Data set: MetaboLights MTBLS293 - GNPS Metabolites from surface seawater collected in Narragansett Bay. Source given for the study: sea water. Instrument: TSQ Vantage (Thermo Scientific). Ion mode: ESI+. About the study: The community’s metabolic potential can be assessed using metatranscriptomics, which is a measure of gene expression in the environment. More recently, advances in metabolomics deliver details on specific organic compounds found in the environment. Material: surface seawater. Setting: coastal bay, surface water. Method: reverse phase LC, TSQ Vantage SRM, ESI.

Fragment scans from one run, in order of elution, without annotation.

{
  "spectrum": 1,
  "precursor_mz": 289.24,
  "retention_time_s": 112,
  "mz": [274.223,271.108,257.295,248.005,246.919,243.166,234.063,228.824,228.076,217.984,211.973,210.942,188.988,176.228,175.117,169.118,144.928,140.863,133.077,117.118,116.130,87.952],
  "intensity": [25,100,8,12,16,13,16,13,20,30,6,8,23,15,38,18,66,8,27,9,9,11]
}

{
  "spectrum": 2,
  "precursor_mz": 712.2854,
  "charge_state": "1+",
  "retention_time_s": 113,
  "mz": [692.040,612.745,547.914,530.648,486.340,324.982,288.924,271.130,240.918],
  "intensity": [33,5,5,8,8,100,32,23,6]
}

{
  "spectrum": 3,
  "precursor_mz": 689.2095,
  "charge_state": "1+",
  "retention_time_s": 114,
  "mz": [672.349,671.204,629.072,600.106,599.095,569.205,527.114,510.165,509.142,493.036,437.221,365.047,347.028],
  "intensity": [5,100,4,13,78,4,29,7,44,3,4,37,5]
}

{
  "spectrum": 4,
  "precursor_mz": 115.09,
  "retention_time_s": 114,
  "mz": [98.061,96.890,96.026,88.046,87.049,84.954,79.936,78.952,73.894,72.927,71.969,71.048,69.962],
  "intensity": [14,100,3,66,22,2,8,4,72,37,32,10,9]
}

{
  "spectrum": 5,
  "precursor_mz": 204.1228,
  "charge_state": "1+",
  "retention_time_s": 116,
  "mz": [185.958,163.039,144.964,144.050,59.921],
  "intensity": [4,4,100,10,14]
}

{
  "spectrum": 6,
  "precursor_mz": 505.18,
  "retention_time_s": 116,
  "mz": [487.881,487.157,486.373,447.362,385.239,376.451,371.200,341.388,326.092,325.114],
  "intensity": [72,100,11,24,30,49,12,14,32,23]
}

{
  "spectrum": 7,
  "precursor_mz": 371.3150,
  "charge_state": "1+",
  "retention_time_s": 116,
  "mz": [354.316,353.243,259.037,241.031,228.118,159.915,146.901,128.968,112.909,110.969],
  "intensity": [2,2,100,24,2,3,74,75,3,4]
}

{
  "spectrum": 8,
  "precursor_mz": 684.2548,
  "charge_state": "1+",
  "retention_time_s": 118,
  "mz": [666.562,665.863,648.781,504.755,486.851,486.146,485.320,429.146,324.934,288.794],
  "intensity": [71,11,21,3,88,23,3,2,100,6]
}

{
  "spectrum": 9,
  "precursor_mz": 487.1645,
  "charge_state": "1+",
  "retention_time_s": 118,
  "mz": [474.203,469.109,450.489,445.958,325.186,288.851,271.335,270.797,213.199,162.985],
  "intensity": [2,5,6,3,100,11,6,25,8,11]
}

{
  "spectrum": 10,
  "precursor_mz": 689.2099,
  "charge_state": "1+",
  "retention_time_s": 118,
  "mz": [673.168,672.207,671.170,629.135,600.157,599.164,598.633,569.146,528.936,528.219,527.105,510.047,509.170,437.089,366.009,365.070,347.288],
  "intensity": [4,29,100,4,21,74,2,5,2,9,25,12,46,5,4,38,3]
}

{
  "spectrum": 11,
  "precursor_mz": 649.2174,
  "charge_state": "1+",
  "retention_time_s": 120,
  "mz": [585.924,559.750,486.704,422.207,325.201,324.661,288.858,270.970],
  "intensity": [23,2,100,6,80,52,7,8]
}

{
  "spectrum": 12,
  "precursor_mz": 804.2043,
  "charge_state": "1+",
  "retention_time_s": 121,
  "mz": [786.066,758.038,689.279,642.239,641.239,624.126,586.003,585.364,478.888,424.119,423.150,381.139,299.187,261.080],
  "intensity": [41,5,17,27,7,5,100,9,12,21,24,11,10,8]
}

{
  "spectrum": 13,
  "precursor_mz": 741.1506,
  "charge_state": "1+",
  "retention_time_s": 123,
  "mz": [705.004,672.718,615.107,585.209,542.979,482.456,452.903,423.149,380.856],
  "intensity": [68,2,3,100,17,4,8,10,3]
}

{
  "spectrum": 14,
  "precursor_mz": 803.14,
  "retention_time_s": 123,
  "mz": [785.063,641.204,622.948,585.158,543.205,494.818,479.248,457.078,452.954,422.991,381.181,375.203,272.993],
  "intensity": [12,33,5,100,4,2,7,3,8,63,4,4,4]
}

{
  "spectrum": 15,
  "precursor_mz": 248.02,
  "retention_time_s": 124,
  "mz": [230.856,230.167,228.909,220.896,211.807,207.196,204.037,191.161,188.883,132.914,131.051,101.063,85.929],
  "intensity": [91,100,7,2,9,6,5,5,3,13,3,3,8]
}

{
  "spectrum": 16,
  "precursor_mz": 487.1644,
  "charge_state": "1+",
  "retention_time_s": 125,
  "mz": [471.519,470.926,452.955,426.276,387.203,326.190,325.016,287.083,256.068],
  "intensity": [62,29,10,26,64,99,100,5,35]
}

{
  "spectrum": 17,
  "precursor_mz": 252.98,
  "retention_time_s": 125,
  "mz": [235.800,235.262,233.884,225.056,216.846,211.933,210.125,207.981,207.123,196.971,178.899,177.096,165.980,162.144,135.994],
  "intensity": [100,72,6,3,4,11,5,4,9,33,3,3,2,2,7]
}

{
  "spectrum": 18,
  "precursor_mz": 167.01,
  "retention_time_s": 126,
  "mz": [150.052,148.917,140.074,139.063,125.879,121.078,110.932],
  "intensity": [3,12,3,2,100,2,21]
}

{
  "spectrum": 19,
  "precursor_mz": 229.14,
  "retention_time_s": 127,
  "mz": [211.072,193.121,186.995,169.107,159.943,155.121,150.893,146.901,141.097,128.951,111.002,101.062],
  "intensity": [100,9,2,3,2,3,3,36,8,31,3,2]
}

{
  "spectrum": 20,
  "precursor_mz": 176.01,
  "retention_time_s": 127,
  "mz": [176.012,167.135,159.192,157.931,148.898,144.042,134.881,134.031,131.134,129.848,120.038,117.041,116.028,114.884,107.966,105.123,101.000,98.054,88.998,88.017,55.050],
  "intensity": [28,4,25,100,5,3,42,8,6,28,6,9,13,8,3,5,9,3,6,9,2]
}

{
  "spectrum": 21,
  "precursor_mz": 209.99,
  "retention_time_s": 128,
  "mz": [199.883,195.057,194.250,192.835,191.956,190.958,188.206,183.064,182.152,176.819,175.184,174.113,168.880,168.113,165.208,162.809,153.991,152.201,151.065,138.026,129.910,111.052],
  "intensity": [5,8,32,80,21,13,3,6,6,4,6,11,100,5,9,12,22,3,6,5,47,5]
}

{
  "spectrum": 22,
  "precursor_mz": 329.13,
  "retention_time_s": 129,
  "mz": [315.216,314.075,311.214,296.169,293.118,287.708,283.035,270.234,269.127,268.179,260.913,254.228,252.817,252.002,251.008,246.882,239.191,235.097,233.042,226.155,197.048,194.062],
  "intensity": [6,90,24,37,14,4,100,19,13,9,29,7,5,16,4,5,13,10,12,8,14,7]
}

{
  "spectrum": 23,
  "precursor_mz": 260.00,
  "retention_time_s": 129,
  "mz": [243.143,242.082,241.084,236.898,231.963,225.237,223.772,221.836,218.815,217.975,216.155,214.975,213.968,193.168,185.120,179.846,172.990,170.946,147.036,143.100,129.988,122.987],
  "intensity": [39,17,10,5,5,4,31,3,100,3,2,3,4,5,8,5,3,52,45,4,10,4]
}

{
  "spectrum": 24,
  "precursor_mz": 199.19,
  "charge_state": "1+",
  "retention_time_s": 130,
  "mz": [182.089,181.077,163.061,157.911,157.114,136.024,126.047,125.031,121.984,114.063,111.999,111.005,100.107,97.982,96.932,96.019,95.069,83.970,82.886,82.060,81.003,68.917],
  "intensity": [10,61,15,100,10,8,9,9,14,9,9,24,7,16,10,9,8,14,18,12,11,16]
}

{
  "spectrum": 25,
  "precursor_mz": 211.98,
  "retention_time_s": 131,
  "mz": [196.154,195.128,194.041,193.029,184.209,176.217,170.920,170.068,166.110,165.077,162.199,155.106,152.168,149.163,146.943,141.061,138.118,136.882,130.014,123.974,89.118,70.983],
  "intensity": [9,6,100,6,9,12,86,21,19,13,4,13,8,9,14,9,8,10,19,66,4,8]
}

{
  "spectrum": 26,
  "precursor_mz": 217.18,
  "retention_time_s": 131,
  "mz": [208.162,199.856,199.031,189.125,184.993,175.845,175.088,173.093,171.921,156.963,155.106,154.074,145.076,137.018,129.963,129.007,126.955,110.999,107.120,104.997,82.956,72.963],
  "intensity": [2,18,100,6,16,52,9,40,5,6,33,5,12,6,2,14,13,14,5,3,5,27]
}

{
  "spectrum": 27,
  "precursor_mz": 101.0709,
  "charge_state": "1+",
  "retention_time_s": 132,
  "mz": [83.911,82.907,73.943,72.929],
  "intensity": [17,100,22,15]
}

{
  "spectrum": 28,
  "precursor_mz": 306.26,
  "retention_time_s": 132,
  "mz": [297.226,293.890,289.002,270.973,270.222,265.016,261.084,252.853,231.192,216.927,208.051,189.237,177.096,145.043],
  "intensity": [3,2,100,3,2,11,6,5,3,5,3,3,9,8]
}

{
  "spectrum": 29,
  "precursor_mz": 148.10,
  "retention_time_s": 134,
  "mz": [133.174,131.086,129.872,127.117,125.136,121.039,119.871,111.924,106.916,103.969,101.913,91.003,83.872],
  "intensity": [7,16,100,9,84,6,4,7,16,21,19,7,4]
}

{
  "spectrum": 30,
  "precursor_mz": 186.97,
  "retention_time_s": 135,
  "mz": [170.062,168.948,168.200,166.099,159.054,155.015,145.884,143.063,141.003,136.985,131.158,129.061,128.029,126.974,126.161,124.870,115.974,114.875,111.015,108.916,95.031,87.923],
  "intensity": [15,89,13,9,5,45,100,17,19,6,7,12,5,6,7,34,13,25,4,6,4,20]
}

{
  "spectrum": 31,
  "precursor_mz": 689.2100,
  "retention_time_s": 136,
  "mz": [678.639,672.129,671.157,652.256,629.162,624.349,600.144,599.118,528.244,527.149,509.150,437.361,366.173,365.081,347.187],
  "intensity": [3,27,100,4,5,2,2,48,2,26,27,2,3,16,3]
}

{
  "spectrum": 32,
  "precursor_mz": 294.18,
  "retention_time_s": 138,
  "mz": [277.022,276.212,266.915,259.137,257.934,255.891,240.914,238.170,231.161,227.930,211.001,200.998,187.013,146.992,128.985,84.010],
  "intensity": [40,47,3,4,4,3,3,5,3,2,3,3,3,4,100,5]
}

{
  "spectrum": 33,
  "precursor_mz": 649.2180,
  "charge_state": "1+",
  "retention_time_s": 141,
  "mz": [630.189,617.855,617.282,613.086,544.249,523.229,499.057,486.888,486.324,469.081,432.295,344.821,325.036,288.816,271.029,244.175],
  "intensity": [6,3,2,3,2,2,2,24,11,5,3,2,100,7,7,2]
}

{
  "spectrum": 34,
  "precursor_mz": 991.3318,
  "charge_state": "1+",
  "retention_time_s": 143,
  "mz": [856.448,833.401,832.199,831.599,830.566,749.594,648.750,507.110,416.191],
  "intensity": [17,41,10,38,36,100,5,17,85]
}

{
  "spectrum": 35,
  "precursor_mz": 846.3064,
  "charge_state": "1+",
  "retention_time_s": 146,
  "mz": [831.113,818.706,784.415,758.267,673.833,666.281,648.612,585.444,250.989],
  "intensity": [24,11,23,100,3,18,15,9,17]
}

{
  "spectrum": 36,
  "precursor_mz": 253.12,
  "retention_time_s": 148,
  "mz": [235.023,207.021,197.076,182.019,119.954],
  "intensity": [23,19,6,100,34]
}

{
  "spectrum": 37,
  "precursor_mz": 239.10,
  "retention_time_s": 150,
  "mz": [220.935,192.984,181.933],
  "intensity": [22,100,45]
}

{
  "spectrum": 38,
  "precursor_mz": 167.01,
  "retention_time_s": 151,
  "mz": [149.995,148.979,146.046,140.013,124.966,123.943,121.034,111.002],
  "intensity": [14,32,4,22,4,3,4,100]
}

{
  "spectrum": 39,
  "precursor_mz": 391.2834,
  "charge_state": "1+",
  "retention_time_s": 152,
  "mz": [383.049,375.057,374.148,350.674,302.969,279.938,279.306,278.767,260.936,167.989,166.897,149.882,148.923],
  "intensity": [9,4,8,3,3,48,11,9,7,14,20,60,100]
}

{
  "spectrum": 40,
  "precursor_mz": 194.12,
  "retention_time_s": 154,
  "mz": [177.151,176.131,171.025,166.096,159.160,157.908,152.898,151.905,150.012,148.048,138.048,134.925,133.002,132.068,124.126,121.875,109.096,107.987,57.936],
  "intensity": [13,20,5,32,10,5,86,9,100,6,2,25,17,3,3,4,2,52,7]
}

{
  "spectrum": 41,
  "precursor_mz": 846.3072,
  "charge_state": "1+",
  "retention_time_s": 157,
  "mz": [837.899,830.620,829.524,776.583,757.267,742.700,724.167,527.214],
  "intensity": [100,14,10,4,25,6,4,13]
}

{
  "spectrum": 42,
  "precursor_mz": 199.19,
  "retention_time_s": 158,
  "mz": [182.204,180.937,164.080,163.178,157.885,157.019,148.962,128.112,121.953,110.993,107.972,100.092,98.010,95.992,93.966,92.984,85.875,83.925,82.901,81.934,71.976,68.938],
  "intensity": [6,18,3,6,100,3,3,3,7,11,4,3,7,3,4,3,4,4,5,4,3,3]
}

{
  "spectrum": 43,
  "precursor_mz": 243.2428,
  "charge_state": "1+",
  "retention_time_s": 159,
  "mz": [226.010,225.082,213.217,201.936,201.014,199.049,198.149,197.070,160.980,153.908],
  "intensity": [2,14,3,10,5,2,100,3,3,3]
}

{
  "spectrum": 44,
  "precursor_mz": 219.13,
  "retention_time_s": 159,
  "mz": [210.198,201.016,195.852,177.828,177.071,175.072,173.012,134.916,131.946],
  "intensity": [9,59,3,7,9,6,100,2,23]
}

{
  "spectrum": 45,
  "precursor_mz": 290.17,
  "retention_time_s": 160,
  "mz": [280.763,277.818,273.307,272.159,268.043,253.977,249.018,245.036,215.090,205.061,200.953,187.085,173.136,170.979],
  "intensity": [5,5,2,50,4,6,3,3,24,4,100,2,10,22]
}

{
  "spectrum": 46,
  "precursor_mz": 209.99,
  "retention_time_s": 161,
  "mz": [193.916,193.002,192.108,191.057,186.924,181.171,174.968,173.055,168.861,166.164,165.070,164.013,156.839,154.127,153.200,152.090,151.049,150.157,130.880,130.111,111.138,109.920],
  "intensity": [17,31,100,10,4,2,5,9,93,17,20,9,2,12,3,7,8,7,4,6,4,2]
}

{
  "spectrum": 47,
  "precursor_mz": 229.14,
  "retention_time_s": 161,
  "mz": [210.975,196.851,193.105,187.785,187.016,185.150,183.020,168.795,150.966,146.881,141.064,128.876,101.047,81.110],
  "intensity": [100,2,16,8,5,3,3,3,4,34,8,31,3,2]
}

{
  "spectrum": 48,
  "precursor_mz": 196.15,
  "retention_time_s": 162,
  "mz": [186.975,179.040,177.962,169.143,167.870,161.080,154.814,154.093,153.120,152.065,151.022,149.922,139.959,136.997,134.170,132.905,105.136,100.122,97.948,92.900,84.004,71.951],
  "intensity": [16,42,41,3,19,57,100,16,11,10,87,29,7,3,8,4,5,5,6,6,3,3]
}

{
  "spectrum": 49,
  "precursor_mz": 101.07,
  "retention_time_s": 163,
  "mz": [85.971,84.002,82.984,73.927,72.991,71.980],
  "intensity": [6,11,100,36,41,14]
}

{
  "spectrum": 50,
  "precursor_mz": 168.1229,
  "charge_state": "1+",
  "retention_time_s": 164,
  "mz": [151.996,150.978,132.852,127.909,126.958,125.970,110.918],
  "intensity": [100,14,12,3,5,5,12]
}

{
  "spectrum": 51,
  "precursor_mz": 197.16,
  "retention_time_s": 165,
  "mz": [182.215,180.067,179.111,169.067,160.994,156.017,155.048,154.041,153.005,151.889,150.865,141.012,138.023,135.031,125.004,123.063,112.021,104.984,97.130,95.094,80.907,79.104],
  "intensity": [4,26,100,6,23,12,16,5,7,33,20,19,8,33,5,6,4,5,5,12,6,7]
}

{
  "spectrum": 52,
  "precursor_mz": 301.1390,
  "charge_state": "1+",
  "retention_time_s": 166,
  "mz": [286.050,283.111,265.069,257.047,255.039,253.112,242.977,242.078,238.055,212.988,207.137,194.250,193.018,180.017,166.093,165.040,151.101],
  "intensity": [49,5,7,12,5,23,4,100,9,63,2,4,2,2,2,2,3]
}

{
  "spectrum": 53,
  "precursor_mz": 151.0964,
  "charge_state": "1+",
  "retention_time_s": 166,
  "mz": [135.040,133.917,130.873,124.976,110.982,109.972,108.019,106.969,89.930,88.910,62.935],
  "intensity": [8,99,6,2,8,3,12,5,100,44,3]
}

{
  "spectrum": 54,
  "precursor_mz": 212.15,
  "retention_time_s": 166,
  "mz": [194.873,194.074,185.988,184.103,180.023,177.975,177.154,176.035,170.833,169.916,168.096,167.177,166.060,151.148,149.995,135.177,120.022,99.853,95.951,92.044,85.900],
  "intensity": [62,100,4,10,2,3,25,14,81,32,10,5,26,6,4,3,6,8,6,3,6]
}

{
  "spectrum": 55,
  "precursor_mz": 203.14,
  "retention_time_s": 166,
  "mz": [186.002,184.947,171.020,157.024,131.990,86.013],
  "intensity": [3,44,3,100,77,5]
}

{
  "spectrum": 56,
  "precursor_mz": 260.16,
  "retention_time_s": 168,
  "mz": [243.044,242.146,240.969,224.971,219.056,215.230,213.973,204.010,170.927,147.015,143.044],
  "intensity": [85,100,3,2,13,3,3,2,40,4,8]
}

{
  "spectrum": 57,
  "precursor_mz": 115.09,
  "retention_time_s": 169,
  "mz": [103.100,98.070,96.883,96.106,93.965,87.926,86.980,85.910,72.971,71.957,71.023,68.967],
  "intensity": [3,32,100,4,10,40,23,4,19,41,10,16]
}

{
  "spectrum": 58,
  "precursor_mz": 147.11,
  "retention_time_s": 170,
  "mz": [129.874,129.007,118.905,115.125,105.914,102.949,101.022,87.918,73.932],
  "intensity": [24,23,4,2,9,4,8,3,100]
}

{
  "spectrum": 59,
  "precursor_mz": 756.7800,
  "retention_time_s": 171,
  "mz": [742.129,739.655,737.707,693.421,684.042,666.917,666.035,663.401,657.070,649.959,648.698,522.271,521.700,504.688,503.944,487.806,486.661,485.443,400.192,385.096,325.011,300.078],
  "intensity": [7,21,7,11,12,11,94,15,10,7,100,45,11,26,10,20,32,40,5,13,38,16]
}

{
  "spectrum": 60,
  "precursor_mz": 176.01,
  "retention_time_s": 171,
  "mz": [158.990,157.975,154.937,153.044,144.991,143.099,141.093,138.974,136.180,134.967,133.839,133.004,130.070,103.868,95.009,88.920,87.917],
  "intensity": [12,100,3,2,3,4,3,8,3,33,6,9,21,2,5,3,5]
}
